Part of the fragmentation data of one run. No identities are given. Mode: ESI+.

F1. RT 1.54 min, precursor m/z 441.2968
TALL, >25%	147.076	169.133	227.102	244.129
MEDIUM, 5-25%	116.070	130.049	173.128	197.128	245.131	326.171	441.297
SHORT, <5%	201.123	228.106	249.061

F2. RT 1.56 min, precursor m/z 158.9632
TALL, >25%	115.053	117.056	130.065	132.079	142.065
MEDIUM, 5-25%	114.046	116.056	118.061	127.050	131.075	133.085	140.048	143.072	144.074

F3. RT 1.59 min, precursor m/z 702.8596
TALL, >25%	244.130	249.062	273.082	273.119	458.197	472.215	473.216	488.207
MEDIUM, 5-25%	250.116	251.099	441.234	455.224	477.195	700.300

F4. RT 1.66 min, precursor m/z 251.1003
TALL, >25%	110.070	120.080	129.103	138.052
MEDIUM, 5-25%	95.060	102.052	103.053	130.065	149.069	152.029	158.059	166.085	195.113	195.144

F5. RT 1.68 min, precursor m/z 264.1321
TALL, >25%	107.048	136.074	261.131
MEDIUM, 5-25%	98.059	108.052	110.070	113.070	119.049	120.079	129.101	130.085	154.072	155.081	157.132

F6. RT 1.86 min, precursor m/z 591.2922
TALL, >25%	332.146	591.294
MEDIUM, 5-25%	110.070	187.108	215.139	223.156	244.128	251.150	330.204	332.179	376.187	424.716	589.279
SHORT, <5%	588.299

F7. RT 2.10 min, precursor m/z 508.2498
TALL, >25%	110.070	227.114	508.250
MEDIUM, 5-25%	111.074	116.070	129.101	136.076	156.076	228.119	244.129	391.209	419.203
SHORT, <5%	120.080	229.155

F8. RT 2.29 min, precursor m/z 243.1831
TALL, >25%	102.090	105.069
MEDIUM, 5-25%	103.053	103.094	110.070	120.079	123.116	128.106	129.102
SHORT, <5%	95.059	95.085	106.073	156.080

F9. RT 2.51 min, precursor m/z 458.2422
TALL, >25%	215.139
MEDIUM, 5-25%	116.070	169.134	203.102	216.142	217.118	245.113	261.124	360.688	361.189	458.243
SHORT, <5%	197.128	213.087	288.119

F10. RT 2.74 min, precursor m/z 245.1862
TALL, >25%	110.070	120.080	129.102	130.064	130.085	132.101
MEDIUM, 5-25%	95.059	103.054	105.068	128.049	129.066	130.048	146.059	154.071

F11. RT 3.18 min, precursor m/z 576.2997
TALL, >25%	187.108	217.133	245.129	314.171	331.161	428.214	576.297
MEDIUM, 5-25%	120.080	215.139	227.102	266.124	419.721	429.216	574.278

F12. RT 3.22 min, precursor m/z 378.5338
TALL, >25%	116.070	186.124	233.128	261.124	279.133	376.187
MEDIUM, 5-25%	110.070	136.074	169.096	221.103	234.131	244.166	249.098	262.126

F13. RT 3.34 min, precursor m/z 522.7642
TALL, >25%	332.145	522.765
MEDIUM, 5-25%	131.117	148.060	185.092	235.092	242.150	333.149	356.189	405.720	472.240	513.761
SHORT, <5%	391.724	449.238

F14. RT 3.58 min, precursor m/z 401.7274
TALL, >25%	147.076	244.129	299.208
MEDIUM, 5-25%	129.101	130.049	136.062	136.074	183.149	227.103	233.129	245.132	261.124	281.197	396.261

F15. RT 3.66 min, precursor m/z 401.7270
TALL, >25%	136.061	244.130
MEDIUM, 5-25%	110.071	129.101	130.049	147.076	181.098	213.016	299.208	338.847
SHORT, <5%	98.983	137.064	197.128	227.104

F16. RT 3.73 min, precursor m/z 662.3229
TALL, >25%	136.075	203.103	229.119	244.129	300.155	332.145	333.148	435.224
MEDIUM, 5-25%	185.092	306.120	350.135	366.165	463.218	662.324

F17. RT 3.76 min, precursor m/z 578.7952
TALL, >25%	217.120	245.129	314.172	331.162	428.214	575.282	576.297	576.804	578.797
MEDIUM, 5-25%	120.080	266.125	315.172	363.178	419.720

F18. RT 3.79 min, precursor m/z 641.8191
TALL, >25%	314.171	641.822
MEDIUM, 5-25%	217.118	269.107	315.174	380.172	380.673	397.165	485.240	485.742	533.767
SHORT, <5%	244.129	363.177	534.268

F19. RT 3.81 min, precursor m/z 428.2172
TALL, >25%	217.118	380.172	422.214	422.882
MEDIUM, 5-25%	183.149	211.144	269.106	296.160	314.171	316.186	324.656	380.673	423.217	428.216

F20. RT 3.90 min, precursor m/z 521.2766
TALL, >25%	217.118	244.129	314.171
MEDIUM, 5-25%	110.070	129.101	147.076	201.123	229.118	245.113	245.130	521.277
SHORT, <5%	227.106	279.134	327.201

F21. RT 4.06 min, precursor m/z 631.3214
TALL, >25%	244.129	631.323
MEDIUM, 5-25%	129.101	147.076	215.139	229.155	240.134	245.132	255.109	272.136	369.193	385.245	391.198	614.297

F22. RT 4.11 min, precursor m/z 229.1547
TALL, >25%	110.070	154.064	181.076	199.088
MEDIUM, 5-25%	95.058	103.053	105.068	116.068	120.079	125.071	155.062	178.134	182.078	183.091

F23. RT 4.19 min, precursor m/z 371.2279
TALL, >25%	110.070	129.101	133.085
MEDIUM, 5-25%	102.053	120.080	132.101	134.089	136.075	143.117	147.113	167.080	177.112	195.077	244.166

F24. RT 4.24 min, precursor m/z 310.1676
TALL, >25%	104.051	147.112	217.134	244.165
MEDIUM, 5-25%	120.080	129.101	130.085	226.155	245.129	245.148	245.168
SHORT, <5%	105.054	106.047	286.166

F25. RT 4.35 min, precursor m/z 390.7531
TALL, >25%	147.076	244.129
MEDIUM, 5-25%	101.106	129.101	130.049	181.134	183.149	197.128	197.165	211.144	227.103	245.132	341.255
SHORT, <5%	169.133

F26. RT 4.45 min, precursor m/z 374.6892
TALL, >25%	167.082	185.092	233.095	244.165
MEDIUM, 5-25%	102.054	104.052	129.101	147.112	215.085	217.134	226.155	245.129	245.149	245.168

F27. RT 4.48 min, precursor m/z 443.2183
TALL, >25%	116.069	215.139	217.118	229.154	443.219
MEDIUM, 5-25%	110.070	129.101	197.128	218.121	230.113	244.128	371.689	385.686	439.242

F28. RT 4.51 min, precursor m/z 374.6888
TALL, >25%	167.082	185.092	233.096	244.166
MEDIUM, 5-25%	102.054	104.052	129.101	147.112	215.085	217.134	226.155	245.129	245.149	245.168

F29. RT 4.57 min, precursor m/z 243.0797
TALL, >25%	105.068	110.070	120.081	130.049
MEDIUM, 5-25%	98.058	103.053	106.071	111.075	116.069	129.102	147.075	154.074	178.133	209.110

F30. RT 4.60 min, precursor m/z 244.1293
TALL, >25%	120.080	154.073
MEDIUM, 5-25%	98.059	103.052	105.068	110.070	112.025	121.083	125.070	126.078	153.066	155.076	172.112	217.132

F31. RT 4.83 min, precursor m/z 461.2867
TALL, >25%	169.133	197.128	229.155	263.139	360.192
MEDIUM, 5-25%	98.059	110.070	126.054	157.097	205.101	223.155	230.158	264.142	361.195

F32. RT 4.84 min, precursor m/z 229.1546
TALL, >25%	96.043	99.007	103.054	110.069	120.080	121.085	123.053	125.071	138.089	153.099	180.099	181.099
MEDIUM, 5-25%	98.057	146.105

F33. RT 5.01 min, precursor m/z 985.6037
TALL, >25%	212.103	229.154	326.208	439.291	440.250	668.360
MEDIUM, 5-25%	183.149	184.107	211.144	230.158	440.292	441.253	669.362
SHORT, <5%	343.199

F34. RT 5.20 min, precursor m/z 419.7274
TALL, >25%	230.114
MEDIUM, 5-25%	133.060	155.081	183.149	213.087	217.134	231.117	245.129	252.135	337.224	365.218	399.202
SHORT, <5%	338.227	366.221

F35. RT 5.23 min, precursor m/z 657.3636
TALL, >25%	657.366
MEDIUM, 5-25%	169.097	227.103	344.182
SHORT, <5%	120.080	133.085	141.102	199.107	229.118	245.128	316.166	341.182	345.185	491.250

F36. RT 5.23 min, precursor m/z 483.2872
TALL, >25%	215.139
MEDIUM, 5-25%	183.149	211.144	216.142	316.187	417.741	474.283
SHORT, <5%	308.197	376.222	474.784

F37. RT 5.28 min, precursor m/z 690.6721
TALL, >25%	133.085	428.214	690.676
MEDIUM, 5-25%	120.080	177.112	323.172	331.162	429.216	485.240	679.409	682.351	682.852	684.672	688.365

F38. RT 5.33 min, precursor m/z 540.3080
TALL, >25%	200.139	215.139
MEDIUM, 5-25%	201.141	216.142	228.134	308.197	316.187	417.740	418.241	426.745
SHORT, <5%	155.117	183.113	211.144	537.302

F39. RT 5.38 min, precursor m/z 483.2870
TALL, >25%	215.139
MEDIUM, 5-25%	116.070	183.150	211.145	216.142	308.196	316.187	417.741	474.283	483.287
SHORT, <5%	229.155	409.244	474.784

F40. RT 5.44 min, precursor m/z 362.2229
TALL, >25%	102.066	124.080	133.085
MEDIUM, 5-25%	111.072	116.070	134.088	146.093	155.099	177.112
SHORT, <5%	120.079	131.070	221.139	229.155

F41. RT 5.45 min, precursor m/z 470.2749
TALL, >25%	229.155
MEDIUM, 5-25%	217.134	230.158	245.129	470.274
SHORT, <5%	376.223	404.727

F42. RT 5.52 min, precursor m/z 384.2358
TALL, >25%	102.066	124.080	133.085	155.099	177.112
MEDIUM, 5-25%	111.072	118.085	134.088	146.093	217.134
SHORT, <5%	143.118	199.125	221.138	245.129

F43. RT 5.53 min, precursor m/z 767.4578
TALL, >25%	133.085	177.112	229.155	244.129
MEDIUM, 5-25%	131.070	134.089	155.081	169.134	221.139	244.165	245.131	344.182	440.251	530.298

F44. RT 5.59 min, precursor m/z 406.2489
TALL, >25%	102.066	124.080	133.085	155.099	177.112
MEDIUM, 5-25%	111.072	134.088	146.093	199.126	221.139
SHORT, <5%	131.070	168.107	169.133

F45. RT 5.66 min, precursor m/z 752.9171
TALL, >25%	215.139	653.361
MEDIUM, 5-25%	216.142	226.119	230.113	316.187	340.162	453.245	540.278	545.294	635.350	636.342	638.350	654.363

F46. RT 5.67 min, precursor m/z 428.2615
TALL, >25%	102.066	124.080	133.085	155.099	177.112
MEDIUM, 5-25%	111.071	134.089	146.093	199.125	221.138
SHORT, <5%	131.069	168.107	244.130

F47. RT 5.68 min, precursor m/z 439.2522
TALL, >25%	116.070	133.085	144.076	166.090	177.112	188.103
MEDIUM, 5-25%	102.066	124.080	155.099	210.116	221.138	232.129	326.207	439.250

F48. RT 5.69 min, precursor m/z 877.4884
TALL, >25%	877.492
MEDIUM, 5-25%	133.085	233.129	244.093	261.124	376.187	391.162
SHORT, <5%	116.070	177.113	229.155	279.134	344.182	377.190	504.246

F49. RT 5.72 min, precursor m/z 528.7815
TALL, >25%	229.155	425.711
MEDIUM, 5-25%	116.070	120.080	127.086	155.081	171.148	230.158	244.130	302.149	425.209	426.212	526.817
SHORT, <5%	199.145

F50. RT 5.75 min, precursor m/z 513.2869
TALL, >25%	171.149	245.113
MEDIUM, 5-25%	199.144	246.116	342.181	414.219	414.721	455.265
SHORT, <5%	101.070	120.080	227.103	292.166	472.292

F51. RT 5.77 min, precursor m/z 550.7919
TALL, >25%	230.113
MEDIUM, 5-25%	136.075	213.087	231.117	235.144	263.139	337.224	365.218	419.727
SHORT, <5%	116.070	183.149	217.134	245.128	360.192

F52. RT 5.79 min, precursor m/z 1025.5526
TALL, >25%	583.323	781.458	827.425	828.428	1025.554
MEDIUM, 5-25%	245.114	342.182	455.265	472.292	555.329	584.327	653.401	782.461	829.431

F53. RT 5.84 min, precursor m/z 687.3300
TALL, >25%	229.155	440.250
MEDIUM, 5-25%	212.103	217.082	230.158	288.119	441.253	534.220	678.822	679.322	687.333
SHORT, <5%	343.198	535.264	619.272

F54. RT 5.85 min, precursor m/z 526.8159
TALL, >25%	229.155	425.210	441.765	526.817
MEDIUM, 5-25%	116.069	171.112	171.150	213.124	230.158	425.710	426.208	442.265	461.269	470.275

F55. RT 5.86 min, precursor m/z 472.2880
TALL, >25%	102.066	116.069	124.079	133.085	155.098	177.112
MEDIUM, 5-25%	146.093	199.126	215.139	217.134	221.138	229.155	235.143	472.292

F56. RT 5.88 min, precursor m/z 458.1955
TALL, >25%	229.155
MEDIUM, 5-25%	110.070	116.069	120.080	183.149	202.054	230.159
SHORT, <5%	129.101	136.075	154.051	212.103	215.139	226.117

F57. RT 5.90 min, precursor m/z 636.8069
TALL, >25%	229.155	326.208	425.276
MEDIUM, 5-25%	116.070	169.134	197.128	213.160	215.139	230.157	244.130	310.213	312.192	409.281	427.257

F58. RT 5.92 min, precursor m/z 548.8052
TALL, >25%	230.113	231.098
MEDIUM, 5-25%	116.070	136.075	183.148	211.145	229.155	232.101	235.144	245.128	263.139	326.208	337.224	365.218

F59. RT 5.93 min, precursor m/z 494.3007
TALL, >25%	102.066	124.080	133.085	155.099	177.112
MEDIUM, 5-25%	116.070	134.090	146.093	199.126	213.123	221.138	229.155	243.151	265.165

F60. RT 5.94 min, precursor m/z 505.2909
TALL, >25%	116.070	133.085	144.076	166.090	188.104
MEDIUM, 5-25%	147.075	177.112	210.117	229.155	232.129	244.129	263.139	410.739	505.290

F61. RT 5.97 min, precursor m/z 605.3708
TALL, >25%	116.070	217.134	245.129	340.133	360.192	459.206	487.201	602.263
MEDIUM, 5-25%	218.137	246.132	341.136	361.195	488.204	603.266

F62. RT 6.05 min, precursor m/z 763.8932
TALL, >25%	244.129
MEDIUM, 5-25%	147.076	230.114	245.132	656.326
SHORT, <5%	217.134	227.102	229.156	326.208	337.223	360.193	365.218	657.325	763.899

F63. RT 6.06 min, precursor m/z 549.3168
TALL, >25%	133.085	211.144	229.155
MEDIUM, 5-25%	116.070	144.077	166.091	177.113	183.149	188.103	210.117	230.157	245.113	324.229	326.208

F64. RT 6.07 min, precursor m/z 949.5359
TALL, >25%	213.123
MEDIUM, 5-25%	214.126	326.207	653.361
SHORT, <5%	116.069	229.156	312.192	654.362

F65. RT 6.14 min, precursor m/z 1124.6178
TALL, >25%	583.323	781.457	926.489	927.492	1124.620
MEDIUM, 5-25%	342.181	344.182	455.265	472.240	555.328	584.326	653.401	782.460	928.494

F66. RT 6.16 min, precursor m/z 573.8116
TALL, >25%	474.744	475.246
MEDIUM, 5-25%	171.149	199.144	426.217	475.747	573.812
SHORT, <5%	116.070	229.155	425.210

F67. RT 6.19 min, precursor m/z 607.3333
TALL, >25%	116.070	133.085	229.155	230.114	604.337
MEDIUM, 5-25%	102.067	124.080	155.099	177.113	215.140	244.129	326.208	337.223	604.840

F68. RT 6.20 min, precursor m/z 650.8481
TALL, >25%	230.114
MEDIUM, 5-25%	201.124	231.116	244.129	300.192	337.224	365.218	463.254	594.324
SHORT, <5%	116.070	173.129	213.087	229.154	609.339

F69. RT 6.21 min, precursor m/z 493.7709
TALL, >25%	116.069
MEDIUM, 5-25%	117.073	136.075	155.080	217.134	229.154	235.144	245.128	263.139	337.224	365.218	379.698	399.202	480.282

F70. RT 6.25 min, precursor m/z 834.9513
TALL, >25%	116.069	215.138	229.154	230.112	244.129	326.205	365.216	593.366	833.389	834.952
MEDIUM, 5-25%	120.079	136.074	213.125	230.157

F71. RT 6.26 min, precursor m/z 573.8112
TALL, >25%	116.070	229.155	474.745	475.243
MEDIUM, 5-25%	171.150	197.092	199.144	215.140	230.114	230.157	326.209	360.193	475.744	571.315

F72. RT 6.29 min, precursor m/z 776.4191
TALL, >25%	245.113
MEDIUM, 5-25%	229.155	230.113	246.116	331.162	583.323	584.325	626.350	707.405	725.418	726.421
SHORT, <5%	296.196	395.265	455.265

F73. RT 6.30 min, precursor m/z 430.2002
TALL, >25%	110.070	116.070	174.059	227.154	229.155	298.175	428.291
MEDIUM, 5-25%	158.084	171.092	202.053	230.158	316.166	391.206	419.204

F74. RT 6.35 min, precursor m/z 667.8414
TALL, >25%	133.085	229.155	230.115	244.129	245.113	341.182
MEDIUM, 5-25%	116.069	177.113	215.138	326.207	342.187	344.182	455.213	473.276

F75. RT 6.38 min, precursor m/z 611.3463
TALL, >25%	245.113
MEDIUM, 5-25%	116.070	197.128	201.124	212.103	229.156	246.116	296.198	326.208	395.266	441.763	499.296	499.797	583.325

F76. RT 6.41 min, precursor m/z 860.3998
TALL, >25%	229.155
MEDIUM, 5-25%	209.091	215.138	230.114	230.157	244.130	245.130	360.194	428.213	441.299	457.191	483.210	501.218	632.258

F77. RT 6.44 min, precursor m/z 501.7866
TALL, >25%	136.075	185.165	213.160	229.155	383.229
MEDIUM, 5-25%	155.080	217.134	230.158	245.129	286.176	376.223	384.231	399.204	501.789

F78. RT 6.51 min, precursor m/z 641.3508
TALL, >25%	116.069	120.080	133.085	183.149	215.138	227.102	229.154	245.129	263.139	344.180	360.190	639.393	641.351
MEDIUM, 5-25%	326.207

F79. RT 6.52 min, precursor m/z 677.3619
TALL, >25%	116.070	183.149	185.107	211.144	212.118	229.155	244.129	325.202	326.209	353.197	354.200
MEDIUM, 5-25%	133.084	215.139	240.112

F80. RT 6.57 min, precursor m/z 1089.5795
TALL, >25%	229.154	344.182	383.229	627.349	1089.585
MEDIUM, 5-25%	186.076	204.086	261.124	274.093	300.192	326.208	376.186	384.233	628.351

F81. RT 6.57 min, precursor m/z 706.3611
TALL, >25%	227.102	230.114	344.182	496.313
MEDIUM, 5-25%	116.070	229.154	244.128	247.127	326.209	345.185	365.219	397.245	411.224	583.324

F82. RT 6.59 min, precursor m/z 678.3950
TALL, >25%	116.070	120.079	183.148	211.144	212.116	215.139	229.155	230.113	244.130	326.208	353.199
MEDIUM, 5-25%	155.081	240.113	263.140

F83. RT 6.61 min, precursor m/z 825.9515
TALL, >25%	344.182	725.418	726.421
MEDIUM, 5-25%	227.103	229.155	230.114	244.130	296.197	331.162	345.185	395.265	583.322	626.348	707.403

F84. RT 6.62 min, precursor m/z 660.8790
TALL, >25%	344.182
MEDIUM, 5-25%	101.070	197.129	199.108	227.103	229.118	295.190	296.197	345.185	395.266	425.266	583.323	660.883
SHORT, <5%	342.181

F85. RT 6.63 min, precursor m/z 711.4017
TALL, >25%	344.182
MEDIUM, 5-25%	199.108	227.102	229.118	230.114	345.185	397.245	496.313	497.315	583.324
SHORT, <5%	298.177	472.240	475.789	584.329

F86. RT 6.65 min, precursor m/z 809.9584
TALL, >25%	360.192
MEDIUM, 5-25%	263.140	361.195
SHORT, <5%	229.154	245.113	362.199	459.260

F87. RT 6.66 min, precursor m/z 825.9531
TALL, >25%	116.069	229.155	230.114	244.129	245.116	326.207	344.182	360.194	707.397	707.895	708.401	725.418	821.414	822.416

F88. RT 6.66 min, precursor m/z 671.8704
TALL, >25%	116.069	169.133	197.129	229.154	230.113	244.129	296.197	344.182	667.363	668.370	671.871
MEDIUM, 5-25%	133.085	245.113	341.182

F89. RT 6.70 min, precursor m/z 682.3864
TALL, >25%	230.113	360.192
MEDIUM, 5-25%	229.154	231.116	244.131	263.139	326.206	361.196	377.731	453.244	454.253	653.362	654.363	682.393

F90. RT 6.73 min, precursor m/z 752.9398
TALL, >25%	360.192
MEDIUM, 5-25%	116.070	229.155	230.113	245.113	263.140	326.207	361.196
SHORT, <5%	169.134	211.145	215.137	244.129	459.263	523.815

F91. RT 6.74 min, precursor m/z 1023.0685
TALL, >25%	360.192
MEDIUM, 5-25%	263.139	340.162	361.195	653.359
SHORT, <5%	197.129	203.103	226.120	264.143	453.246	459.261	638.349

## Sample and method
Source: Photorhabdus or Xenorhabdus
Instrument: impact
Preparation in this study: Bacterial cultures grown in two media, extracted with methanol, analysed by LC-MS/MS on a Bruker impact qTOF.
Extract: methanol
Material: bacterial culture extract
Method: Bruker impact qTOF LC-MS/MS
Title: PhotoXeno Thai screen
